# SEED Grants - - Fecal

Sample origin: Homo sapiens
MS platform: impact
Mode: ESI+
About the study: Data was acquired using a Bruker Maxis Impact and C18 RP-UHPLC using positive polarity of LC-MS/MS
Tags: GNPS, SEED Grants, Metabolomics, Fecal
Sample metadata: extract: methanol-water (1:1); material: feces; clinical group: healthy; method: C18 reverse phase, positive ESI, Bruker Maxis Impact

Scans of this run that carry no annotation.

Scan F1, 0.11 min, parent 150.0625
small, <15%:
106.0389 134.9417 150.0622
medium, 15-50%:
77.0390 95.0479
large, >50%:
105.0339

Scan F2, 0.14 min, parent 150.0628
small, <15%:
77.0387 97.0065 106.0421 142.9859
medium, 15-50%:
95.0488
large, >50%:
105.0341

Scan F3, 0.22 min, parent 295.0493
small, <15%:
84.9599 160.9916 226.9718
medium, 15-50%:
176.9372 179.0007 193.9464 194.9467 218.9817 222.9441 224.9505 234.9418 241.9624 244.9536 249.9367 250.9405 251.9574 252.9474 253.9494 255.9442 260.9712 268.9632 271.9577 272.9543
large, >50%:
197.0122 215.0231 242.9599 269.9661 270.9578

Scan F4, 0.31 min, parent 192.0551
small, <15%:
85.0277 97.0274 115.0241 127.0239 132.0195 133.0154 146.9949 147.0140 147.0504 150.0313 163.0457
medium, 15-50%:
98.9766 101.0081 120.0207 121.0337 133.0369 137.0290 143.0187 145.0350 149.0282 157.0345 185.0298
large, >50%:
113.0081 119.0185 131.0186 155.0189 161.0287 173.0294

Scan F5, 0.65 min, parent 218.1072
medium, 15-50%:
84.9605 95.0484 99.0429 106.0400 114.0407 115.0056 121.0655 125.0606 131.0007 133.0184 139.0738 145.0152 147.0307 149.0106 149.0580 151.0073 151.0285 157.0181 158.0976 165.0417 179.0005 189.0443 197.0143 209.0689
large, >50%:
105.0348 112.9900 215.0208 218.1073

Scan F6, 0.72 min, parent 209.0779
small, <15%:
77.0368 95.0494 110.0815 116.0490 123.0450 128.0503 134.0611 137.0239 145.0188 145.0465 146.0604 148.0754 156.9750 163.0290 163.0580 169.0143 171.0332 184.9708 187.0271 192.1038 201.0441 205.0390
medium, 15-50%:
144.0444 148.0403 149.0594 174.9841
large, >50%:
105.0336 162.0547

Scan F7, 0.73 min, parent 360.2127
small, <15%:
164.0784 167.0731 187.0275 189.0427 191.0565 197.1268 203.0244 205.0392 207.0524 209.0398 209.0727 221.0315 233.0713 237.0647 247.1297 263.0460
medium, 15-50%:
86.0965 148.0604 157.0812 185.1647 203.0587 215.0573 219.0523 225.1098 231.0542 245.0303
large, >50%:
105.0331 163.0749

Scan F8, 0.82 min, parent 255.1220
small, <15%:
124.0762 134.0968 149.1048 151.0383 153.0227 159.0341 187.0290 201.0470 203.0241 215.0191 216.9395 219.1157 236.9506 253.1054 253.1541
medium, 15-50%:
105.0331 148.1127 163.0727 171.0336 174.9845 189.0432 197.0113 205.0368 207.0534 231.0545 235.9482 252.9608
large, >50%:
234.9506

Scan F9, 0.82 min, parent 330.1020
small, <15%:
95.0481 100.1111 123.0784 141.0231 141.1017 145.0700 150.0629 153.0271 167.0694 173.0082 176.0565 186.1234 189.0402 199.0300 203.0234 205.0381 207.0525 215.0582 221.0352 225.1094 231.0529 245.0343 257.0332 266.1392
medium, 15-50%:
105.0328 144.0678 330.1029
large, >50%:
149.0592

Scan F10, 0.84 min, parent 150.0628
small, <15%:
78.0430 91.0546 106.0341 127.0054 145.0154
medium, 15-50%:
77.0379 95.0481
large, >50%:
105.0356

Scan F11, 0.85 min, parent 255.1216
small, <15%:
118.0453 134.0957 137.0605 150.0892 153.0257 155.0336 156.9678 157.0177 159.0321 163.0752 165.0539 171.0328 174.9848 175.0272 179.0049 189.0401 197.0150 197.0502 198.9292 215.0230 217.0781 229.0377
medium, 15-50%:
105.0338 151.0390 207.0540 216.9405 252.9586
large, >50%:
234.9511

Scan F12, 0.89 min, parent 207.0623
small, <15%:
81.0699 91.0552 119.0670 122.0928 133.0846 141.0223 145.0182 147.0616 149.0616 151.0341 156.9742 170.0597 173.0468 184.9680 188.0695 199.0622
medium, 15-50%:
105.0340 115.0525 117.0561 130.0641 132.0798 142.0648 143.0718 144.0796 159.0916 174.9853
large, >50%:
118.0646 146.0597

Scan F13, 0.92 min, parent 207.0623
small, <15%:
91.0539 95.0491 127.0065 127.0494 130.0651 145.0173 145.0831 147.0318 149.0583 156.9749 159.0881 165.0524 170.0595 173.0476 184.9713 188.0679 197.0098
medium, 15-50%:
105.0335 115.0530 117.0569 118.0458 132.0802 142.0653 144.0798 174.9827
large, >50%:
118.0643 143.0712 146.0594

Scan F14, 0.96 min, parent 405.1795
small, <15%:
125.0962 141.0218 143.1060 145.0165 159.0333 163.0287 173.0484 181.0519 191.0611 200.0676 215.0585 218.0777 219.0794 221.0669 225.1090 227.0588 233.0747 236.0890 246.0726 247.0719 264.0860 341.1644 359.1735
medium, 15-50%:
199.0637 235.0849 263.0800
large, >50%:
217.0748 245.0694

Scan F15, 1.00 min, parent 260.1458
small, <15%:
84.0433 107.0857 109.0407 125.0951 135.0571 143.1070 145.0187 147.0328 151.0704 155.0389 159.0330 162.0801 173.0485 177.0412 181.0531 191.0579 198.1483 205.0386 215.0236 234.9503 235.0847
medium, 15-50%:
118.0455 127.0519 144.0620 180.0903 199.0643
large, >50%:
171.0856 217.0745

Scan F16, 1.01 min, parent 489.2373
small, <15%:
125.0957 169.0166 171.0860 180.0917 181.0548 199.0636 200.0672 206.0409 218.0766 223.0486 233.0732 235.0854 245.0695 259.0857 263.0827 312.1211 313.1302 327.1111 331.1365 337.1036 347.1373 348.1389
medium, 15-50%:
187.0278 205.0383 217.0750 311.1160 330.1306
large, >50%:
329.1273

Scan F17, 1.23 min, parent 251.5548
small, <15%:
140.0444 147.0427 157.0182 165.0225 167.0367 174.0257 179.0027 181.0163 183.0320 211.0254 221.0688
medium, 15-50%:
110.9751 123.0440 128.9849 146.9949 184.0041 185.0479 197.0126 203.0591 209.0109 215.0218 216.9413 227.0234 229.0368 245.0330 247.0468
large, >50%:
139.0378 234.9512

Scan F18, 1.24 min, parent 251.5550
small, <15%:
146.9974 147.0398 151.0391 167.0384 174.9852 183.0317 184.0025 187.0295 190.9994 198.9330 199.0288 201.0409 211.0248 221.0694
medium, 15-50%:
110.9759 123.0440 185.0483 197.0124 203.0581 209.0101 215.0210 216.9376 227.0224 229.0390 245.0333 247.0489
large, >50%:
139.0386 234.9519

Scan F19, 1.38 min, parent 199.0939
small, <15%:
95.0472 98.9753 105.0442 109.0635 120.9546 121.0649 123.0407 125.0003 129.0215 134.0954 136.0482 137.0578 138.9643 139.0388 140.9586 166.0615 173.0479 175.9830 177.0398 181.0858 185.0461
medium, 15-50%:
91.0528 156.9726 158.9719 192.9889 194.9928
large, >50%:
174.9836 176.9807

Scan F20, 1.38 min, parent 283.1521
small, <15%:
98.9744 145.0512 147.0422 171.1127 173.0126 174.9837 185.0485 197.0131 203.0587 215.0233 217.0342 221.0433 223.0912 233.0323 243.0526 259.0461 261.0642 265.0326 265.1472
medium, 15-50%:
105.0324 139.0396 197.0487 215.0577 217.0718 233.0700 239.0562 257.0704
large, >50%:
283.1526

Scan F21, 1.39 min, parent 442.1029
small, <15%:
123.0432 147.0446 165.0526 189.0052 197.0145 213.1077 215.0266 215.0584 225.1081 234.0828 239.0550 239.1283 241.1016 241.1423 243.0550 245.0315 267.0171 283.1532 287.0803 292.0979 337.1089 347.0423 365.0553
medium, 15-50%:
223.0938 257.0701 291.0866
large, >50%:
139.0383 233.0785

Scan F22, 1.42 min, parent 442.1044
small, <15%:
147.0429 170.9972 189.0084 217.0749 225.1103 234.0818 239.0576 239.0860 239.1259 241.1354 242.1056 243.0551 257.0678 259.0506 261.0663 267.0184 267.1217 275.0774 283.1525 291.0871 337.1069 347.0434 365.0528
medium, 15-50%:
123.0433 223.0937 241.1069
large, >50%:
139.0388 233.0768

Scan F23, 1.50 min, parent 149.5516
small, <15%:
98.9762 106.0386 115.0057 123.0108 125.0247 141.0209 144.0414
medium, 15-50%:
77.0390 95.0495 143.0375
large, >50%:
105.0340

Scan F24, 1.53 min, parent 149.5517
small, <15%:
81.0677 91.0534 98.9742 106.0433 116.9855 125.0293 141.0218 145.0155
medium, 15-50%:
77.0390 95.0488 143.0383
large, >50%:
105.0358

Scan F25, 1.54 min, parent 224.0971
small, <15%:
97.0630 123.0440 123.0800 136.0752 138.9641 139.0388 145.0158 151.0419 158.9888 167.0404 174.0223 208.0252 215.0271 219.0514 220.0265 221.0443
medium, 15-50%:
105.0340 134.0600 156.9739 184.9689 192.0349 197.0456 202.0168 210.0442 215.0588 224.0962
large, >50%:
162.0542 174.9841

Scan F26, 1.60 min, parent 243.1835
small, <15%:
84.0784 95.0848 98.9722 123.0807 161.0463 163.0280 173.0126 173.0474 179.0018 179.0532 181.0482 197.0143 197.0491 199.0645 210.0419 215.0231 215.0582 217.0743 220.0265 228.0581 236.0235 239.0580
medium, 15-50%:
81.0691 105.0336 123.1160 162.0544 238.0384
large, >50%:
102.0909

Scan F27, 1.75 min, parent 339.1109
small, <15%:
105.0328 141.0539 163.0760 169.0167 178.9995 197.0127 199.0248 215.0217 217.0376 223.0930 233.0713 235.0486 239.0618 241.0390 259.0510 260.0193 261.0276 275.0435 275.0899 277.0325 279.0402 303.0504 305.0274 323.0361 337.2041 339.1118
medium, 15-50%:
169.0476
large, >50%:
337.1042

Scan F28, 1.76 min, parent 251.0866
small, <15%:
98.9758 109.0638 116.9868 121.0686 127.0043 131.0872 139.0372 141.0554 151.0427 160.9907 163.0337 169.0486 174.9827 178.0736 182.0278 184.0043 187.0273 197.0105 198.9268 199.0327 203.0608 207.0554 215.0237 217.0372 223.0260 235.9521
medium, 15-50%:
216.9435
large, >50%:
234.9514

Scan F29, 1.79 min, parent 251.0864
small, <15%:
84.9597 95.0484 98.9734 105.0334 105.0686 131.0009 135.0835 141.0517 151.0362 152.9519 161.0886 174.9839 183.0351 184.0040 191.0635 197.0163 198.9393 199.0282 215.0209 215.0624 217.0450 225.0002 230.9286 231.0527 235.0512 249.0721
medium, 15-50%:
216.9418
large, >50%:
234.9513

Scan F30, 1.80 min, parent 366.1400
small, <15%:
173.0123 179.0021 181.0179 183.0684 191.0243 206.0908 208.0624 236.0511 237.0748 243.1001
medium, 15-50%:
105.0325 137.0616 163.0265 167.0695 181.0446 189.0451 197.0125 207.0509 215.0208 233.0716 257.0721 277.0977 366.1410
large, >50%:
199.0276 217.0374 235.0502 251.0806 321.1226

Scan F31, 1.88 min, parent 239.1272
small, <15%:
95.0492 108.0691 125.0606 134.0976 137.0575 153.0218 157.0195 161.0631 169.0475 171.0291 173.0485 174.9843 179.0271 181.0174 189.0463 197.0132 197.0488 205.1283 215.0217 216.0289 223.1433
medium, 15-50%:
163.0753 199.0288 215.0583 236.9504
large, >50%:
105.0334 177.1386 217.0385

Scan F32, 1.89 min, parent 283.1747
small, <15%:
98.9744 109.0644 151.0404 171.0316 173.0489 174.9852 175.0269 197.0471 231.0547 234.9521 237.0341 239.0596 252.9640 257.0708 265.0287 281.1349
medium, 15-50%:
89.0592 105.0325 137.0609 181.0184 197.0125 199.0284 215.0236 215.0596 259.0513 265.1395
large, >50%:
217.0376 235.0472

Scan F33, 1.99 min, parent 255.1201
small, <15%:
105.0326 110.0710 133.0154 145.0157 147.0399 149.0591 153.0541 161.0123 161.0674 163.0750 171.0316 174.9836 179.0008 183.0634 185.0472 194.9496 198.9303 205.0911 207.0762 215.0210 216.9414 217.0379 235.9466 236.9523 237.1590 255.1190
medium, 15-50%:
252.9599
large, >50%:
234.9508

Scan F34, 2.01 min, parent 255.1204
small, <15%:
84.9595 95.0484 105.0347 128.9849 153.0182 153.0541 156.9746 161.0657 171.0299 174.9845 181.0449 183.0646 185.0502 187.0278 189.0466 197.0127 198.9290 199.0273 203.0572 215.0197 230.9282 235.9471 236.9462 247.0844 255.1219
medium, 15-50%:
216.9416 252.9599
large, >50%:
234.9514

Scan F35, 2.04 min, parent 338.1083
small, <15%:
137.0936 199.0254 205.0366 253.0880
medium, 15-50%:
105.0345 137.0584 153.0533 154.0605 185.0773 195.0711 197.0122 203.0461 217.0370 221.0699 233.0699 235.0507 242.0126 260.0244 276.9055 285.0630 287.0413 296.9183 315.0387 331.2151
large, >50%:
215.0258 294.9200 312.9252 338.1077

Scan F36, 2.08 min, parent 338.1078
small, <15%:
157.0894 181.0589 183.0626 201.0482 203.0597 205.0528 233.0699 234.1253 245.1066 295.9140 331.2196
medium, 15-50%:
130.0839 137.0589 153.0557 161.0992 167.0689 179.0003 185.0804 197.0147 215.0243 217.0421 221.0714 235.0498 276.9104 294.9153 312.9266 313.9290
large, >50%:
338.1072

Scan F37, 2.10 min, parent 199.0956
small, <15%:
91.0527 105.0419 106.9904 108.0186 109.0663 117.0705 119.0472 125.0015 135.0816 138.9623 140.9575 147.0326 149.0600 152.0431 155.0405 158.9704 171.0325 175.9803 179.0016 189.0435 192.9811 194.9909 197.0096
medium, 15-50%:
95.0491 156.9728 176.9807
large, >50%:
151.0399 174.9807

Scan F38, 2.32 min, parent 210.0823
small, <15%:
77.0383 84.9597 93.0710 95.0499 102.9695 105.0725 106.0365 109.0628 120.0833 123.0395 133.0137 138.9635 141.0292 142.9821 150.0614 151.0746 158.9884 171.0402 176.9811 181.0530 183.0323 184.9690 189.0397 192.9942
medium, 15-50%:
156.9761
large, >50%:
105.0337 149.0594 174.9856

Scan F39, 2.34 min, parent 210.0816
small, <15%:
79.0570 84.9579 102.9695 105.0692 106.0359 120.9527 134.9396 138.9631 142.9839 150.0625 152.9545 157.0199 158.9681 161.0484 163.0780 167.0706 176.9812 181.0511 189.0450 192.9948 201.0441 206.9857
medium, 15-50%:
95.0492 156.9732 184.9680
large, >50%:
105.0338 149.0599 174.9861

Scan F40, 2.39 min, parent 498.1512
small, <15%:
87.0440 115.0387 125.0601 133.0485 154.0615 167.0698 170.0564 186.0845 194.0569 197.0801 209.0801 219.0173 227.0912 251.0930 251.1257 259.0654 263.0905 267.1217 268.0708 281.1018 281.1368 283.1511 313.0616 317.0840 403.0933 471.1106
medium, 15-50%:
153.0542
large, >50%:
185.0810

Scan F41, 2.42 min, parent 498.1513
small, <15%:
97.0282 115.0379 125.0596 133.0493 154.0608 167.0696 170.0572 186.0847 194.0580 197.0814 209.0812 219.0166 227.0919 251.0933 251.1257 252.1283 259.0652 263.0916 267.1219 268.0710 281.1026 281.1344 283.1515 313.0592 317.0858 403.0921
medium, 15-50%:
153.0548
large, >50%:
185.0811

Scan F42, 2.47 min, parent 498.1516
small, <15%:
87.0435 97.0284 115.0390 125.0590 133.0493 154.0624 167.0703 170.0575 186.0848 194.0579 197.0813 209.0814 219.0174 223.0543 227.0923 251.0926 251.1254 259.0651 263.0907 268.0716 281.1025 283.1530 301.0599 313.0592 317.0854 403.0924
medium, 15-50%:
153.0547
large, >50%:
185.0811

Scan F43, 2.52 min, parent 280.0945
small, <15%:
65.0393 80.0496 93.0544 95.0607 98.9753 107.0609 109.0477 110.0600 120.0561 122.0715 123.0783 125.0719 125.0896 153.0546 157.0145 158.0077 185.0814 186.0332 205.0477 206.0415 214.1167 280.0952
medium, 15-50%:
92.0495 156.0118 213.1141
large, >50%:
108.0444 124.0869 204.0444

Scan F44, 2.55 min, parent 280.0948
small, <15%:
65.0394 80.0495 93.0544 95.0603 96.0671 107.0597 109.0478 110.0600 120.0552 122.0715 123.0789 125.0729 125.0892 157.0144 158.0071 186.0339 187.0353 196.0873 205.0468 206.0407 214.1173 280.0950
medium, 15-50%:
92.0495 156.0118 213.1141
large, >50%:
108.0444 124.0871 204.0444

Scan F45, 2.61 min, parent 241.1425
small, <15%:
93.0703 99.0443 105.0692 119.0851 121.1010 123.0804 125.0737 127.0588 135.0823 137.0958 143.0858 149.0943 153.0218 163.0753 171.0341 181.0531 183.0325 189.0447 197.0527 199.0339 207.0307
medium, 15-50%:
95.0479 105.0336 199.0663 225.0455
large, >50%:
126.0550 217.0764 241.1422

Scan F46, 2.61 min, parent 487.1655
small, <15%:
146.0694 210.0832 226.0284 241.1431 243.0535 251.1263 261.0667 267.1209 299.1229 299.1491 303.0703 319.0860 470.1861 485.2066
medium, 15-50%:
209.0797 302.0776
large, >50%:
301.0747

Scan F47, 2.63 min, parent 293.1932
small, <15%:
79.0546 81.0701 84.0819 95.0872 99.0446 101.0236 105.0338 123.0443 123.0805 128.1069 139.0394 146.0563 152.0693 181.0536 193.1399 197.0107 203.1116 215.0243 217.0750 228.1252 243.0547 261.0677 275.1425 291.1215
medium, 15-50%:
123.1172
large, >50%:
102.0918 145.0503 202.1087

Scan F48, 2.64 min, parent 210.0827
small, <15%:
77.0394 81.0713 84.9606 91.0562 95.0495 106.0379 109.0728 119.0862 123.0805 138.9627 141.0199 150.0637 152.0676 158.9913 164.0703 165.0785 184.9720 187.0272 193.0783 198.0576 199.0637 203.0583
medium, 15-50%:
156.9747 174.9862
large, >50%:
105.0340 149.0603 151.0630 208.1337

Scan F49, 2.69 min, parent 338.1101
medium, 15-50%:
84.0817 109.0720 135.0785 151.0719 153.1021 163.0735 179.0039 193.0448 197.0148 199.0264 205.1325 215.0616 237.0457 257.0735 266.1860 275.0818 292.2386 320.1525 321.1791
large, >50%:
215.0247 217.0786 233.0679 294.9195 312.9329 319.1664 336.1846 336.2290 338.1080

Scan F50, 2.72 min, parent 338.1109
medium, 15-50%:
84.0802 110.0604 120.0800 124.0761 130.0887 134.0985 137.0583 150.0449 151.0742 197.0128 204.1071 217.0760 221.0807 239.0652 249.0575 257.0697 312.9282 320.1869 321.1375 321.1768 336.1979 336.2308
large, >50%:
105.0365 215.0247 215.0627 294.9194 319.1624 338.1134

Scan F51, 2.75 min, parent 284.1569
small, <15%:
84.9594 95.0504 97.0645 119.0844 123.0795 125.0592 135.0811 137.0972 144.0643 145.1015 165.0903 172.0622 177.1385 191.1540 197.0188 197.0495 205.1286 215.0241 215.0614 219.1495 233.0695 237.1612 247.1396 267.1491 282.1399
medium, 15-50%:
266.1457 284.1567
large, >50%:
265.1435
